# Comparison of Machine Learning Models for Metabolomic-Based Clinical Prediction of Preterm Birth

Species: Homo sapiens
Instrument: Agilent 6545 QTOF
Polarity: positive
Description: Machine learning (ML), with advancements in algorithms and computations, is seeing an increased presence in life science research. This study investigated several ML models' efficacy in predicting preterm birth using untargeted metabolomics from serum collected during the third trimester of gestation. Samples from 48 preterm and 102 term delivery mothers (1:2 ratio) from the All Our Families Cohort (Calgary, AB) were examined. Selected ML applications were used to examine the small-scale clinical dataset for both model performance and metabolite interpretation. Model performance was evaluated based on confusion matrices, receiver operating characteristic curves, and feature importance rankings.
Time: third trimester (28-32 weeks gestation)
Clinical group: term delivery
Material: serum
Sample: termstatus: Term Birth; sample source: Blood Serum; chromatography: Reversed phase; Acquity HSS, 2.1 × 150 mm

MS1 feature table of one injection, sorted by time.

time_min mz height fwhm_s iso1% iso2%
11.37 320.184 6.3e2 3 - -
11.37 460.299 1.7e3 12 - -
11.39 457.822 6.1e2 10 38 -
11.44 313.213 3.7e3 3 18 -
11.45 327.228 1.9e3 4 22 -
11.45 295.187 9.1e2 4 - -
11.45 336.288 7.3e2 4 - -
11.46 350.304 6.8e2 5 - -
11.47 533.346 1.1e3 13 58 -
11.49 561.396 7.9e2 6 - -
11.50 353.172 8.8e2 4 - -
11.51 315.228 9.5e2 9 - -
11.52 743.395 9.6e2 3 41 -
11.52 517.369 8.1e2 6 - -
11.52 325.213 8.3e2 4 - -
11.53 473.343 6.2e2 6 - -
11.54 438.286 8.1e2 11 - -
11.54 233.189 7.6e2 3 - -
11.56 429.317 6.6e2 6 - -
11.60 513.505 7.0e2 6 - -
11.60 325.198 7.0e2 3 - -
11.62 512.502 1.9e3 6 - -
11.62 313.213 1.1e3 6 - -
11.62 606.394 6.1e2 12 - -
11.63 511.333 1.0e3 11 - -
11.64 331.223 1.3e3 4 27 -
11.65 425.213 8.4e2 4 - -
11.69 311.217 1.1e3 4 - -
11.76 315.228 3.9e3 3 20 -
11.76 385.291 6.5e2 3 - -
11.76 341.264 1.0e3 4 - -
11.77 199.169 3.0e3 4 - -
11.78 111.116 2.1e3 4 - -
11.78 481.348 7.7e2 3 - -
11.79 332.278 1.6e3 6 - -
11.81 489.320 6.3e2 13 - -
11.83 313.233 1.2e3 4 - -
11.83 303.230 1.0e3 3 - -
11.83 336.310 7.8e2 4 - -
11.83 465.354 6.5e2 4 - -
11.84 359.150 1.4e3 4 - -
11.85 297.239 2.2e3 4 - -
11.89 103.955 2.2e3 91 - -
11.91 507.364 6.1e2 7 - -
11.91 347.195 1.1e3 2 - -
11.91 487.338 8.1e2 3 41 -
11.92 317.205 6.4e2 3 - -
11.92 279.231 1.6e3 4 22 -
11.92 391.176 7.5e2 3 - -
11.93 466.533 1.8e3 6 36 -
11.93 473.286 1.4e3 4 31 -
11.94 496.361 1.1e3 4 31 -
11.96 512.429 8.4e2 6 - -
11.99 355.281 1.4e3 9 - -
11.99 105.953 9.5e2 85 - -
12.01 540.533 2.9e3 7 34 -
12.01 311.254 1.8e3 29 19 -
12.02 509.380 3.3e3 3 25 -
12.02 489.353 2.8e3 3 30 -
12.02 531.365 1.0e3 4 37 -
12.03 511.335 7.9e2 3 - -
12.03 463.338 6.4e2 4 - -
12.03 459.268 4.2e3 2 35 -
12.03 460.362 3.6e3 4 26 -
12.03 226.951 1.7e3 3 - -
12.03 90.976 1.0e3 3 - -
12.03 491.369 9.0e2 4 - -
12.03 432.330 6.9e2 3 - -
12.03 421.109 6.9e2 4 - -
12.03 513.352 6.5e2 4 - -
12.03 527.255 6.1e2 2 - -
12.04 326.161 1.1e3 4 - -
12.04 487.338 9.9e2 4 37 -
12.04 140.068 9.4e2 9 - -
12.05 415.304 6.8e2 3 - -
12.05 533.379 1.1e3 5 35 -
12.05 461.322 6.9e2 5 - -
12.06 537.339 6.9e2 4 - -
12.06 485.111 2.2e3 3 38 26
12.06 508.187 6.9e2 4 47 -
12.07 475.337 8.5e2 6 32 -
12.07 507.363 8.3e2 5 34 -
12.07 507.293 6.1e2 5 - -
12.08 531.379 6.2e2 5 - -
12.17 146.980 3.6e3 90 - -
12.19 124.087 1.4e3 90 - -
12.20 329.246 2.9e3 4 21 -
12.20 441.199 7.2e2 5 - -
12.21 373.210 2.3e3 4 21 -
12.22 509.380 9.2e2 4 33 -
12.23 433.254 1.0e3 3 - -
12.25 311.150 1.2e3 5 - -
12.26 352.177 3.2e3 5 19 36
12.28 357.239 1.1e3 4 - -
12.30 140.995 1.0e3 6 - -
12.30 243.884 8.5e2 12 - -
12.30 490.352 3.3e3 4 28 -
12.30 99.968 1.1e3 9 - -
12.30 100.956 9.8e2 13 - -
12.30 467.275 6.3e2 5 - -
